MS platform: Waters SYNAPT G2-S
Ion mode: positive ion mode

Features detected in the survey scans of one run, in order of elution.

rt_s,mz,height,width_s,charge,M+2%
821,205.145,1.3e3,189,-,-
821,178.133,1.2e3,209,-,-
821,195.160,1.1e3,162,-,-
821,244.131,1.0e3,36,-,-
821,123.076,7.6e2,12,-,-
821,204.088,6.7e2,14,-,-
821,231.099,5.8e2,10,-,-
822,167.092,1.9e3,214,-,-
822,913.743,9.5e2,11,-,-
822,183.160,6.4e2,14,-,-
823,125.071,1.0e3,217,-,-
823,239.103,8.0e2,71,-,-
823,915.769,6.1e2,10,-,-
823,295.142,5.9e2,6,-,-
824,164.118,2.8e3,202,-,-
824,321.131,8.4e2,91,-,-
824,644.381,8.2e2,70,-,-
825,887.734,1.1e3,75,-,-
825,107.060,1.1e3,207,-,-
825,302.079,8.8e2,87,-,-
825,1170.254,8.8e2,31,-,-
825,375.214,7.4e2,38,-,-
825,825.693,7.3e2,27,-,-
825,908.715,7.1e2,18,-,-
825,789.601,7.0e2,54,-,-
825,861.715,7.0e2,23,-,-
825,746.952,5.6e2,13,-,-
826,152.094,8.0e2,53,-,-
826,787.674,6.2e2,15,-,-
826,666.896,5.9e2,15,-,-
827,847.699,1.6e3,75,-,-
827,365.157,8.5e2,93,-,-
827,664.938,6.5e2,17,-,-
827,180.150,6.5e2,15,-,-
827,875.729,6.5e2,16,-,-
827,651.412,6.2e2,18,-,-
828,469.328,2.5e3,7,1,-
828,485.302,1.9e3,8,-,-
828,911.728,1.3e3,37,-,-
828,203.128,1.3e3,187,-,-
828,233.078,1.0e3,202,-,-
828,913.761,9.3e2,34,-,-
828,789.638,8.7e2,16,-,-
828,241.705,8.6e2,14,-,-
828,913.728,8.4e2,7,-,-
828,695.438,7.7e2,46,-,-
828,606.887,7.1e2,22,-,-
830,181.145,2.4e3,201,-,-
830,130.159,1.7e3,221,-,-
830,235.167,1.6e3,209,-,-
830,135.092,1.1e3,202,-,-
830,409.183,8.7e2,89,-,-
830,927.754,8.4e2,21,-,-
830,637.388,7.9e2,38,-,-
830,674.339,7.2e2,12,-,-
830,113.107,6.7e2,12,-,-
830,244.155,6.5e2,9,-,-
830,615.453,6.4e2,7,-,-
830,390.098,6.2e2,16,-,-
831,233.151,2.5e3,198,-,-
831,208.155,2.3e3,199,-,-
831,193.145,1.9e3,202,-,-
831,874.725,1.5e3,210,-,-
831,222.171,1.3e3,194,-,-
831,827.651,1.1e3,66,1,-
831,376.176,1.1e3,10,-,-
831,901.743,1.0e3,23,-,-
831,210.171,9.0e2,72,-,-
831,673.426,8.2e2,30,-,-
831,182.140,8.1e2,81,-,-
831,147.092,7.2e2,10,-,-
831,703.428,7.2e2,11,-,-
831,802.642,6.9e2,7,-,-
831,223.167,6.1e2,12,-,-
831,903.739,5.6e2,18,-,-
832,241.203,2.1e3,19,-,-
832,747.550,1.6e3,106,1,-
832,815.652,1.5e3,211,-,-
832,841.669,1.5e3,211,1,-
832,317.049,1.2e3,204,-,-
832,830.671,1.1e3,190,-,-
832,255.218,8.8e2,10,-,-
832,122.924,8.1e2,10,-,-
832,920.716,8.1e2,69,-,-
832,391.093,7.5e2,18,-,-
832,149.107,6.9e2,20,-,-
833,182.190,2.6e3,246,-,-
833,926.757,1.7e3,208,1,-
833,911.743,1.3e3,17,1,82
833,827.658,1.0e3,29,-,-
833,207.160,8.9e2,93,-,-
833,915.773,6.6e2,8,-,-
833,659.982,6.4e2,12,-,-
833,271.165,6.0e2,7,-,-
834,909.727,1.6e3,212,1,-
834,761.569,1.1e3,98,-,-
834,901.727,9.6e2,46,-,-
834,887.742,9.5e2,15,-,-
834,803.643,9.2e2,11,-,-
834,911.711,8.6e2,8,-,-
834,917.703,7.0e2,12,-,-
834,666.346,6.6e2,16,-,-
834,885.779,6.0e2,14,-,-
835,900.743,1.8e3,212,-,-
835,919.713,1.2e3,199,-,-
835,907.715,1.0e3,213,-,-
835,193.126,8.8e2,20,-,-
835,789.625,8.1e2,22,-,-
835,206.237,7.5e2,5,-,-
836,230.141,2.4e3,196,-,-
836,385.178,1.5e3,159,-,-
836,803.698,1.1e3,72,-,-
836,937.741,8.9e2,9,-,-
836,799.681,7.2e2,14,-,-
836,893.754,6.1e2,5,-,-
837,880.743,2.4e3,206,-,-
837,215.125,2.4e3,220,-,-
837,787.621,8.3e2,32,-,-
837,870.756,8.2e2,95,-,-
837,349.183,7.9e2,86,-,-
837,335.124,7.7e2,8,-,-
837,731.578,7.4e2,24,-,-
837,938.729,6.1e2,22,-,-
837,120.081,6.0e2,5,-,-
839,139.050,1.3e3,16,-,-
839,475.324,1.0e3,15,-,-
839,813.636,8.5e2,97,-,-
839,893.700,8.3e2,99,-,-
839,910.784,7.5e2,22,-,-
839,296.294,6.8e2,13,-,-
839,183.124,6.7e2,6,-,-
839,618.431,6.5e2,10,-,-
840,357.147,2.7e3,27,-,-
840,365.277,2.5e3,17,-,-
840,371.326,1.9e3,13,-,-
840,261.131,1.3e3,230,-,-
840,664.435,1.1e3,33,-,-
840,787.668,1.0e3,15,-,-
840,949.760,8.5e2,16,-,-
840,453.785,8.4e2,85,-,-
841,409.279,2.5e3,18,-,-
841,268.263,2.2e3,12,-,-
841,118.086,1.7e3,11,-,-
841,569.362,9.6e2,6,-,-
841,437.313,7.9e2,13,-,-
841,194.117,7.7e2,18,-,-
841,399.356,7.3e2,10,-,-
842,365.104,2.1e3,8,-,-
842,395.220,1.8e3,6,-,-
842,381.078,9.9e2,5,-,-
843,104.954,2.7e3,4,-,-
843,140.976,2.6e3,6,-,-
843,173.973,2.4e3,6,-,-
843,119.968,2.0e3,5,-,-
843,209.013,1.8e3,5,-,-
843,114.957,1.8e3,7,-,-
843,111.020,1.6e3,9,-,-
843,481.184,1.6e3,5,-,-
843,145.954,1.5e3,7,-,-
843,158.986,1.5e3,4,-,-
843,121.957,1.4e3,4,-,-
843,128.019,1.4e3,4,-,-
843,245.879,1.2e3,6,-,-
843,465.171,1.2e3,4,-,-
843,291.889,1.2e3,4,-,-
843,184.985,1.1e3,7,-,-
844,109.515,2.4e3,9,-,-
844,252.858,1.9e3,4,-,-
844,150.957,1.8e3,4,-,-
844,110.009,1.6e3,4,-,-
844,181.987,7.4e2,4,-,-
845,422.340,1.7e3,5,-,-
845,153.993,1.7e3,5,-,-
845,158.972,9.8e2,5,-,-
845,1111.193,9.4e2,7,-,-
846,143.996,2.5e3,6,-,-
846,461.213,2.4e3,8,-,-
846,410.166,2.0e3,8,-,-
846,102.970,1.8e3,5,-,-
846,156.890,1.7e3,6,-,-
846,225.912,1.6e3,17,-,-
846,130.978,1.2e3,6,-,-
846,406.172,1.1e3,6,-,-
846,438.198,1.1e3,5,-,-
848,1100.308,1.3e3,7,-,-
848,313.905,1.2e3,8,-,-
849,1112.194,1.9e3,8,-,-
849,448.157,1.8e3,10,-,-
849,1168.508,1.3e3,8,-,-
849,240.885,1.1e3,6,-,-
850,1169.515,2.8e3,12,-,-
850,1181.905,1.8e3,18,-,-
850,130.957,1.7e3,4,-,-
850,155.974,1.4e3,10,-,-
850,995.440,1.2e3,16,-,-
851,1100.360,2.3e3,12,-,-
851,1112.495,2.0e3,18,-,-
851,935.510,2.0e3,19,-,-
851,1100.560,1.9e3,6,3,-
851,1039.401,1.9e3,19,-,-
851,1112.300,1.8e3,10,-,-
851,1181.775,1.6e3,15,-,-
851,934.965,1.6e3,19,-,-
851,984.225,1.6e3,18,-,-
851,935.857,1.4e3,4,-,-
851,1049.695,1.3e3,9,-,-
851,1180.460,1.0e3,7,-,-
852,1112.433,2.2e3,16,-,-
852,935.612,1.9e3,7,-,-
852,140.952,1.8e3,14,-,-
852,1100.590,1.8e3,10,-,-
852,1111.084,1.7e3,12,-,-
852,1050.634,1.7e3,18,-,-
852,1099.725,1.7e3,18,2,-
852,1050.464,1.5e3,10,-,-
852,1180.591,1.5e3,5,-,-
852,1050.748,1.4e3,13,-,-
852,1099.769,1.3e3,17,-,-
852,1040.297,1.3e3,11,-,-
852,1168.327,1.3e3,15,-,-
852,1098.131,1.3e3,10,-,-
852,984.433,1.3e3,6,-,-
852,1037.517,1.2e3,12,-,-
853,145.035,2.7e3,26,-,-
853,1181.713,2.3e3,13,-,-
853,1039.854,2.2e3,12,2,-
853,1112.210,2.1e3,16,-,-
853,1038.509,2.0e3,14,-,-
853,1050.524,1.9e3,7,-,-
853,1100.955,1.8e3,15,-,-
853,984.489,1.8e3,10,-,-
853,1111.315,1.7e3,16,1,-
853,1111.547,1.6e3,8,1,-
853,1181.968,1.5e3,9,-,-
853,1050.476,1.5e3,7,-,-
853,1037.792,1.5e3,12,2,-
853,1036.848,1.5e3,11,2,-
853,1168.017,1.4e3,10,-,-
853,934.861,1.3e3,14,2,-
853,1098.018,1.3e3,8,1,-
853,1038.953,1.3e3,12,3,-
853,1180.706,1.2e3,7,-,-
853,1112.620,1.2e3,7,-,-
853,1038.971,1.1e3,10,3,-
853,984.268,1.1e3,7,2,-
853,1168.765,1.0e3,10,3,-
854,1100.433,2.8e3,13,3,-
854,1100.608,2.6e3,11,1,-
854,1100.486,2.6e3,13,-,-
854,122.019,2.5e3,30,-,-
854,1100.311,2.4e3,11,1,-
854,1099.657,2.3e3,13,1,61
854,983.904,2.3e3,13,-,-
854,1099.547,2.2e3,16,-,-
854,1099.416,2.2e3,11,1,-
854,1112.141,2.2e3,7,-,-
854,104.009,2.2e3,25,-,-
854,1100.076,2.0e3,13,3,-
854,1168.263,1.9e3,16,1,-
854,983.852,1.8e3,18,-,-
854,934.668,1.8e3,10,3,-
854,1102.016,1.7e3,12,-,-
854,1181.834,1.6e3,22,-,-
854,1111.495,1.6e3,10,-,-
854,982.227,1.6e3,10,-,-
854,1050.412,1.6e3,16,-,-
854,984.378,1.5e3,14,-,-
854,985.062,1.5e3,6,-,-
854,1050.689,1.5e3,17,-,-
854,984.059,1.5e3,9,3,-
854,1098.606,1.4e3,14,-,-
854,935.670,1.4e3,12,-,-
854,1101.778,1.4e3,13,-,-
854,1111.253,1.3e3,11,-,-
854,982.183,1.3e3,13,-,-
854,1168.581,1.2e3,14,2,-
854,985.328,1.2e3,10,-,-
854,1098.314,1.2e3,19,3,-
854,995.341,1.2e3,14,-,-
854,995.282,1.2e3,6,-,-
854,1038.131,1.2e3,14,-,-
854,1167.394,1.1e3,8,-,-
855,158.003,2.9e3,20,-,-
855,1169.205,2.5e3,12,1,-
855,1100.378,2.4e3,16,3,-
855,935.518,2.3e3,9,-,-
855,1112.256,2.1e3,12,-,-
855,1181.652,2.0e3,11,-,-
855,1169.007,2.0e3,10,-,-
855,1050.581,1.9e3,11,-,-
855,1099.363,1.8e3,13,-,-
855,935.113,1.7e3,17,2,-
855,1101.430,1.7e3,12,-,-
855,1112.538,1.5e3,10,-,-
855,935.414,1.5e3,9,2,-
855,890.822,1.5e3,8,3,-
855,1036.744,1.4e3,13,-,-
855,1168.401,1.4e3,9,-,-
855,1037.630,1.4e3,6,3,-
855,1099.247,1.4e3,12,-,-
855,934.557,1.4e3,11,2,-
855,982.293,1.4e3,10,-,-
855,1112.081,1.3e3,16,3,-
855,1111.435,1.3e3,17,-,-
855,1098.834,1.3e3,9,-,-
855,1180.655,1.3e3,12,-,-
855,1097.720,1.3e3,12,-,-
855,1037.680,1.3e3,11,2,-
855,1168.831,1.2e3,13,2,-
855,1170.517,1.1e3,8,-,-
855,1049.469,1.1e3,15,-,-
856,984.804,2.9e3,12,1,-
856,984.750,2.7e3,9,1,-
856,1099.608,2.7e3,8,1,-
856,984.282,2.7e3,8,-,-
856,1100.547,2.6e3,12,-,-
856,1039.017,2.5e3,9,3,-
856,1099.838,2.4e3,13,1,-
856,934.763,2.3e3,13,1,-
856,1038.402,2.2e3,11,-,-
856,1039.280,2.2e3,9,2,-
856,984.699,2.2e3,15,1,-
856,984.644,2.1e3,14,1,-
856,983.961,2.1e3,13,1,-
856,1168.201,2.1e3,17,-,-
856,1100.027,2.1e3,14,2,-
856,1098.897,2.1e3,7,1,-
856,985.015,2.1e3,12,-,-
856,935.463,2.0e3,12,-,-
856,1098.729,2.0e3,6,-,-
856,1099.891,2.0e3,16,-,-
856,1100.188,2.0e3,13,3,-
856,1100.137,1.9e3,14,2,-
856,984.016,1.8e3,14,-,-
856,1100.255,1.7e3,14,1,-
856,1036.954,1.7e3,7,1,-
856,1038.527,1.7e3,13,3,-
856,891.064,1.7e3,13,-,-
856,1101.075,1.7e3,11,-,-
856,1169.073,1.6e3,9,2,-
856,995.395,1.6e3,16,-,-
856,983.756,1.6e3,8,-,-
856,891.251,1.6e3,10,-,-
856,982.330,1.5e3,12,1,-
856,1168.390,1.5e3,17,-,-
856,934.812,1.5e3,11,2,-
856,1040.184,1.5e3,18,-,-
856,933.314,1.4e3,7,-,-
856,1168.533,1.4e3,8,-,-
856,1101.893,1.4e3,12,-,-
856,1167.820,1.3e3,7,3,-
856,934.653,1.3e3,10,2,-
856,1180.839,1.3e3,10,-,-
856,933.261,1.3e3,15,-,-
856,1168.646,1.3e3,15,2,-
856,163.991,1.3e3,14,-,-
856,890.538,1.2e3,10,-,-
856,1036.907,1.1e3,7,-,-
856,1112.027,1.1e3,15,3,-
856,1168.421,1.1e3,10,-,-
856,933.168,1.1e3,10,-,-
858,984.906,2.6e3,14,-,-
858,984.593,2.5e3,13,-,-
858,984.856,2.3e3,15,-,-
858,934.712,2.2e3,12,1,-
858,984.122,2.1e3,14,1,-
858,935.563,2.1e3,11,-,-
858,1168.133,2.0e3,9,1,-
858,984.072,2.0e3,10,-,-
858,1098.782,2.0e3,9,1,-
858,984.444,2.0e3,9,-,-
858,1169.392,2.0e3,13,-,-
858,1038.738,2.0e3,12,3,-
858,983.805,2.0e3,10,-,-
858,1100.709,2.0e3,9,1,-
858,1099.967,2.0e3,7,-,-
858,1038.458,1.9e3,12,3,-
858,984.331,1.8e3,15,-,-
858,1169.450,1.7e3,13,1,-
858,983.863,1.7e3,7,-,-
858,1100.011,1.6e3,15,1,-
858,891.205,1.6e3,17,-,-
858,1099.078,1.6e3,16,-,-
858,984.539,1.6e3,11,-,-
858,1101.490,1.6e3,8,-,-
858,1097.667,1.6e3,14,-,-
858,1099.487,1.6e3,18,-,-
858,890.343,1.5e3,8,-,-
858,982.378,1.4e3,11,-,-
858,1098.959,1.4e3,17,-,-
858,1101.193,1.4e3,9,-,-
858,983.490,1.3e3,8,-,-
858,1037.019,1.3e3,12,-,-
858,1037.902,1.3e3,12,3,-
859,1099.954,2.0e3,14,-,-
859,934.913,1.7e3,18,-,-
859,983.277,1.6e3,8,-,-
859,1038.630,1.5e3,12,-,-
859,1168.509,1.5e3,7,-,-
859,449.156,1.5e3,21,-,-
